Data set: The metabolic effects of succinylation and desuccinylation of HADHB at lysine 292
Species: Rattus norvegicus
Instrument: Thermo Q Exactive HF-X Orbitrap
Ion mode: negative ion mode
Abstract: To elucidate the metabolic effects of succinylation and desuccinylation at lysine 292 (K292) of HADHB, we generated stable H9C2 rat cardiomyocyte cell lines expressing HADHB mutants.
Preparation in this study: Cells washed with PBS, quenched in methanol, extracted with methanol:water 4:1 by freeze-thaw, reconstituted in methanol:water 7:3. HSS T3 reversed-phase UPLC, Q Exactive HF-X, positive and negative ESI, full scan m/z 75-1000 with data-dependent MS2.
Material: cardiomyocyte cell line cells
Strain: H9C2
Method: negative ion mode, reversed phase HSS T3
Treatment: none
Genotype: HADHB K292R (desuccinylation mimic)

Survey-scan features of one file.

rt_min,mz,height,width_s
8.26,325.2734,7.3e5,8
8.26,672.4996,6.5e5,19
8.26,714.5111,6.3e5,18
8.26,742.5391,4.7e5,28
8.28,90.0085,1.9e6,3
8.28,92.0242,9.7e5,3
8.28,788.5236,7.7e5,18
8.28,372.2755,7.2e5,11
8.28,688.4881,4.6e5,18
8.28,708.4915,4.0e5,6
8.29,703.2205,2.3e6,4
8.29,341.3065,1.0e6,5
8.30,296.2593,1.9e6,4
8.32,353.3044,9.0e5,5
8.33,600.5152,1.9e6,17
8.33,427.2985,1.6e6,6
8.33,768.5520,4.5e5,20
8.34,425.2019,7.8e5,5
8.34,147.0838,5.3e5,5
8.35,338.2510,7.0e5,5
8.35,789.5233,4.6e5,19
8.37,794.4969,8.5e5,21
8.38,772.5250,4.1e6,19
8.38,766.5435,2.8e6,21
8.38,764.5185,2.0e6,19
8.38,762.5149,1.1e6,11
8.38,760.5339,1.0e6,22
8.38,738.5017,9.5e5,20
8.38,841.5042,8.8e5,11
8.38,737.5356,8.5e5,25
8.38,770.5012,8.3e5,21
8.38,509.4568,8.3e5,25
8.38,866.5121,4.6e5,7
8.38,481.3117,4.5e5,15
8.38,857.5190,4.4e5,11
8.38,708.5010,4.1e5,16
8.38,845.5288,4.0e5,17
8.41,131.0351,4.6e6,3
8.41,130.0400,2.6e6,3
8.41,157.0512,2.3e6,3
8.41,172.0618,1.9e6,3
8.41,133.0508,1.9e6,3
8.41,118.0398,1.8e6,3
8.41,120.0559,1.8e6,3
8.41,171.0667,1.6e6,3
8.41,92.0242,1.4e6,3
8.41,91.0205,1.4e6,5
8.41,132.0555,1.3e6,3
8.41,147.0667,1.3e6,3
8.41,121.0506,1.2e6,3
8.41,159.0669,1.1e6,3
8.41,205.0727,1.1e6,3
8.41,134.0348,1.1e6,3
8.41,225.0886,9.7e5,4
8.41,124.0505,9.0e5,3
8.41,91.0292,8.1e5,3
8.41,109.0396,7.1e5,3
8.41,107.0242,7.0e5,3
8.41,93.0083,4.0e5,4
8.42,365.3044,5.1e5,6
8.43,795.5101,1.2e6,20
8.43,283.1105,7.2e5,24
8.43,409.2762,5.8e5,26
8.43,433.3307,3.8e5,5
8.44,297.0469,4.4e6,5
8.44,315.0741,3.2e6,5
8.44,149.0089,3.2e6,5
8.44,93.0003,2.5e6,5
8.44,166.0394,1.5e6,5
8.44,645.1319,1.3e6,4
8.44,167.0369,1.2e6,5
8.44,350.3045,9.1e5,5
8.44,225.0615,7.6e5,5
8.44,869.1880,5.3e5,19
8.44,92.0207,4.3e5,4
8.44,752.5436,3.5e5,9
8.46,570.4670,2.0e6,6
8.46,597.4858,3.6e5,5
8.47,89.0234,4.4e6,7
8.47,373.0433,2.0e6,22
8.47,396.3125,6.8e5,8
8.47,369.3366,4.8e5,6
8.47,453.3940,4.1e5,8
8.48,323.2579,1.2e6,5
8.48,341.2697,1.0e6,8
8.50,351.2894,1.6e6,5
8.50,307.2993,8.7e5,5
8.50,174.0401,4.5e5,23
8.51,157.0511,5.1e6,5
8.51,120.0558,4.0e6,4
8.51,172.0618,3.9e6,5
8.51,118.0400,3.8e6,5
8.51,171.0666,3.4e6,5
8.51,132.0554,3.0e6,5
8.51,147.0666,2.8e6,8
8.51,90.0085,2.6e6,5
8.51,159.0668,2.4e6,5
8.51,121.0508,2.4e6,5
8.51,213.0887,2.2e6,8
8.51,198.0782,2.0e6,8
8.51,225.0884,1.7e6,9
8.51,155.0349,9.5e5,5
8.51,175.0613,9.2e5,5
8.51,89.0135,8.8e5,7
8.51,396.2787,8.1e5,5
8.51,183.0664,8.0e5,9
8.51,156.0554,6.9e5,8
8.51,182.0461,6.8e5,5
8.51,278.1156,5.1e5,6
8.51,201.0885,5.0e5,6
8.51,202.0726,4.0e5,8
8.51,123.0554,3.9e5,7
8.51,191.0567,3.6e5,6
8.52,627.5574,1.4e6,4
8.52,108.0193,1.1e6,5
8.52,764.5285,9.2e5,5
8.52,868.1847,4.9e5,10
8.52,870.1792,3.7e5,12
8.53,91.0292,2.7e6,5
8.53,134.0348,2.3e6,5
8.53,104.0245,1.9e6,5
8.53,107.0242,1.9e6,5
8.53,122.0353,1.7e6,5
8.53,158.0466,1.5e6,5
8.53,106.0326,1.3e6,6
8.53,93.0081,1.3e6,4
8.53,105.0447,1.3e6,7
8.53,252.1003,1.2e6,5
8.53,106.0469,1.2e6,6
8.53,143.0349,1.1e6,5
8.53,210.0774,1.1e6,7
8.53,211.0726,1.1e6,5
8.53,106.0486,1.0e6,7
8.53,169.0510,9.8e5,5
8.53,196.0617,8.8e5,8
8.53,146.0713,8.8e5,8
8.53,120.0192,8.0e5,7
8.53,149.0459,7.7e5,7
8.53,160.0620,7.5e5,7
8.53,239.1044,6.9e5,7
8.53,94.0036,6.7e5,16
8.53,111.0187,6.6e5,8
8.53,199.0727,6.4e5,7
8.53,178.0618,6.1e5,6
8.53,223.0732,6.0e5,6
8.53,96.0080,6.0e5,8
8.53,146.0352,6.0e5,6
8.53,227.1048,5.8e5,7
8.53,188.0568,5.6e5,8
8.53,132.0195,5.2e5,5
8.53,134.0714,5.2e5,6
8.53,150.0299,5.1e5,6
8.53,142.0403,4.9e5,8
8.53,266.1152,4.8e5,6
8.53,146.0464,4.8e5,8
8.53,170.0468,4.7e5,7
8.53,187.0730,4.5e5,7
8.53,200.0569,4.4e5,8
8.53,164.0453,4.3e5,5
8.53,99.0189,4.3e5,5
8.53,264.0998,4.2e5,6
8.53,150.0662,4.0e5,7
8.53,82.0401,3.7e5,8
8.53,158.0713,3.5e5,6
8.55,296.2580,1.9e6,3
8.55,427.2977,1.2e6,8
8.55,818.5948,4.2e5,6
8.55,113.0233,3.7e5,12
8.55,369.3015,3.5e5,9
8.56,297.2806,2.8e6,5
8.56,341.3066,5.9e5,5
8.56,233.1542,4.3e5,12
8.56,250.1440,3.9e5,10
8.57,184.0622,1.5e6,8
8.57,141.0158,1.2e6,12
8.57,144.0560,1.1e6,8
8.57,188.0935,9.6e5,7
8.57,212.0939,9.0e5,8
8.57,136.0504,7.0e5,8
8.57,161.0825,6.4e5,9
8.57,148.0618,6.3e5,9
8.57,421.3674,5.8e5,8
8.57,174.0778,5.6e5,9
8.57,425.2024,4.5e5,5
8.57,229.2140,4.2e5,12
8.57,201.9564,4.1e5,8
8.59,124.0505,2.1e6,8
8.59,311.2955,8.4e5,5
8.59,157.0860,4.1e5,11
8.60,407.2950,5.3e5,5
8.60,112.0506,3.9e5,5
8.61,339.2886,7.4e5,5
8.61,230.9864,4.3e5,8
8.61,355.3211,4.0e5,17
8.61,431.0309,3.5e5,13
8.62,367.3214,1.5e6,5
8.62,423.3839,9.2e5,7
8.62,574.4520,7.2e5,20
8.62,546.4187,4.1e5,9
8.64,301.0157,1.0e6,18
8.64,337.2747,1.0e6,12
8.64,135.8938,7.8e5,14
8.64,599.0724,7.6e5,8
8.64,165.0183,7.5e5,12
8.64,474.2839,6.9e5,8
8.64,867.1833,5.9e5,5
8.64,645.1322,5.8e5,3
8.64,446.3765,5.2e5,4
8.64,314.2511,5.1e5,8
8.64,309.2438,5.0e5,8
8.64,398.3092,4.4e5,16
8.64,597.0940,4.1e5,15
8.64,185.0453,3.9e5,15
8.64,295.2278,3.5e5,18
8.65,383.1892,2.7e6,5
8.65,343.2847,2.3e6,9
8.65,136.8908,2.2e6,16
8.65,356.2630,1.6e6,18
8.65,384.2585,5.7e5,15
8.65,365.3057,5.4e5,11
8.65,132.8993,4.3e5,8
8.65,529.3923,4.2e5,5
8.66,790.5421,1.0e6,11
8.66,375.0360,7.9e5,11
8.66,146.9958,7.1e5,8
8.66,795.1496,7.0e5,8
8.66,495.3510,6.2e5,4
8.66,103.0025,5.7e5,21
8.66,677.4891,5.2e5,6
8.66,689.1183,4.7e5,5
8.66,659.0388,4.2e5,9
8.67,157.0511,5.1e6,4
8.67,133.0507,5.0e6,4
8.67,172.0619,4.8e6,5
8.67,186.0771,4.2e6,5
8.67,92.0242,3.8e6,4
8.67,116.0241,2.2e6,5
8.67,163.0615,1.8e6,15
8.67,237.0895,1.2e6,6
8.67,148.0509,1.1e6,9
8.67,173.0459,8.5e5,14
8.67,136.0507,7.3e5,5
8.67,377.2801,6.8e5,3
8.67,187.0612,6.4e5,15
8.71,182.9880,2.6e6,21
8.73,819.5139,5.5e6,9
8.73,287.9930,5.0e6,2
8.73,509.2912,4.0e6,5
8.73,367.3579,3.9e6,3
8.73,473.2805,3.5e6,10
8.73,297.2787,3.4e6,3
8.73,84.0081,3.1e6,14
8.73,295.2632,2.7e6,3
8.73,793.4974,2.5e6,3
8.73,379.3206,2.5e6,5
8.73,745.5007,2.4e6,4
8.73,769.5016,2.4e6,4
8.73,795.5115,2.3e6,10
8.73,371.0643,2.2e6,5
8.73,311.2946,2.1e6,4
8.73,299.0259,2.0e6,23
8.73,444.3130,1.9e6,8
8.73,817.5024,1.3e6,11
8.73,85.0032,8.4e5,10
8.73,475.3654,7.5e5,11
8.74,772.5243,5.4e6,4
8.74,697.3594,5.3e6,3
8.74,127.0003,5.1e6,3
8.74,720.4954,4.8e6,5
8.74,132.8666,4.5e6,9
8.74,134.8641,4.3e6,10
8.74,483.2738,4.3e6,4
8.74,571.2869,4.2e6,3
8.74,436.2840,2.6e6,5
8.74,136.8616,2.4e6,6
8.74,118.9682,2.1e6,5
8.74,241.0717,2.0e6,3
8.74,833.5171,1.9e6,4
8.74,143.9903,1.6e6,2
8.74,214.0478,1.3e6,4
8.74,734.5129,1.2e6,4
8.74,714.5012,1.2e6,5
8.74,171.0271,9.5e5,13
8.74,390.2676,9.3e5,6
8.74,83.1698,9.0e5,4
8.74,255.0876,6.8e5,6
8.75,317.9762,5.3e6,3
8.75,883.5306,5.2e6,4
8.75,396.9821,4.9e6,2
8.75,457.2259,4.3e6,3
8.75,459.2271,4.3e6,4
8.75,766.5439,4.0e6,4
8.75,398.9816,3.3e6,2
8.75,269.2490,3.0e6,12
8.75,318.9738,2.9e6,3
8.75,844.6063,2.9e6,6
8.75,313.9820,2.8e6,2
8.75,861.5492,1.8e6,3
8.75,762.5148,1.7e6,5
8.75,834.5256,1.7e6,4
8.75,738.5029,1.3e6,5
8.75,297.2427,1.2e6,10
8.75,158.9090,1.2e6,4
8.75,698.5156,1.1e6,7
8.75,688.4875,9.2e5,6
8.75,672.5003,7.8e5,7
8.75,272.1196,7.2e5,3
8.75,80.2793,6.2e5,6
8.76,249.9783,5.0e6,5
8.76,840.5768,4.7e6,6
8.76,412.9307,4.6e6,2
8.76,339.1993,4.5e6,4
8.76,311.1681,4.2e6,4
8.76,766.5339,3.9e6,8
8.76,842.5930,3.9e6,5
8.76,500.2757,3.4e6,5
8.76,524.3009,3.1e6,6
8.76,866.5954,2.8e6,5
8.76,406.9386,2.7e6,2
8.76,804.5775,2.6e6,4
8.76,759.5632,2.0e6,4
8.76,366.9251,1.9e6,2
8.76,212.9269,1.9e6,10
8.76,211.9285,1.7e6,5
8.76,407.9421,1.7e6,2
8.76,736.5269,1.7e6,7
8.76,716.5245,1.6e6,7
8.76,188.9843,1.5e6,4
8.76,740.5228,1.4e6,6
8.76,478.2942,1.4e6,5
8.76,207.9335,1.3e6,4
8.76,414.9298,1.2e6,2
8.76,368.9247,1.2e6,3
8.76,282.2514,1.1e6,22
8.76,742.5386,1.0e6,7
8.76,544.2654,8.5e5,5
8.76,84.6200,7.7e5,5
8.78,687.5466,3.6e6,5
8.78,243.0613,2.4e6,22
8.78,151.0249,2.4e6,12
8.78,868.6105,2.2e6,5
8.78,417.3216,2.1e6,9
8.78,737.5374,2.0e6,8
8.78,824.5740,1.3e6,5
8.78,379.3137,1.2e6,13
8.78,225.9333,1.1e6,29
8.78,267.9448,8.6e5,8
8.78,787.5973,8.0e5,6
8.78,293.1793,7.2e5,7
8.78,494.2521,7.1e5,3
8.78,715.5069,5.6e5,8
8.79,186.8823,3.7e6,27
8.79,183.0042,2.6e6,24
8.79,240.9689,1.8e6,8
8.79,461.3684,8.6e5,5
8.79,314.9458,6.2e5,16
8.79,214.9233,5.2e5,8
8.79,163.0917,4.6e5,7
8.80,242.9658,9.2e5,7
8.80,799.5363,6.9e5,10
8.80,838.5513,4.8e5,3
8.80,169.0498,4.0e5,13
8.80,89.0425,3.8e5,10
8.81,194.8765,9.8e5,6
8.81,218.9213,7.7e5,7
8.81,192.8798,7.4e5,6
8.81,196.8748,4.8e5,8
8.81,580.3653,4.0e5,4
8.82,164.0710,1.9e6,22
8.82,258.9868,5.6e5,19
8.84,346.0557,1.7e6,16
8.84,194.9554,4.3e5,16
8.84,215.0122,3.9e5,13
8.84,295.1026,3.7e5,11
8.84,118.0401,3.7e5,7
8.84,152.9948,3.6e5,5
8.85,94.9798,2.0e6,6
8.85,88.0030,1.5e6,19
8.85,170.8326,1.2e6,7
8.85,323.0278,7.9e5,13
8.85,509.2842,4.5e5,4
8.86,137.9857,9.2e5,8
8.86,168.8356,8.7e5,7
8.86,145.0860,4.3e5,7
8.87,94.9241,1.6e6,22
8.87,192.9575,1.6e6,19
8.87,172.8300,6.4e5,13
8.87,158.8458,5.5e5,26
8.87,103.0025,5.0e5,31
8.87,138.9794,4.5e5,4
8.89,119.9458,8.9e5,11
8.89,257.8189,7.3e5,5
8.89,128.0398,4.1e5,5
8.89,174.8274,4.0e5,3
8.89,94.9894,3.8e5,8
8.89,190.8603,3.7e5,6
8.90,197.8077,3.9e6,7
8.90,195.8100,3.2e6,7
8.90,215.1983,9.8e5,50
8.90,255.8218,8.5e5,4
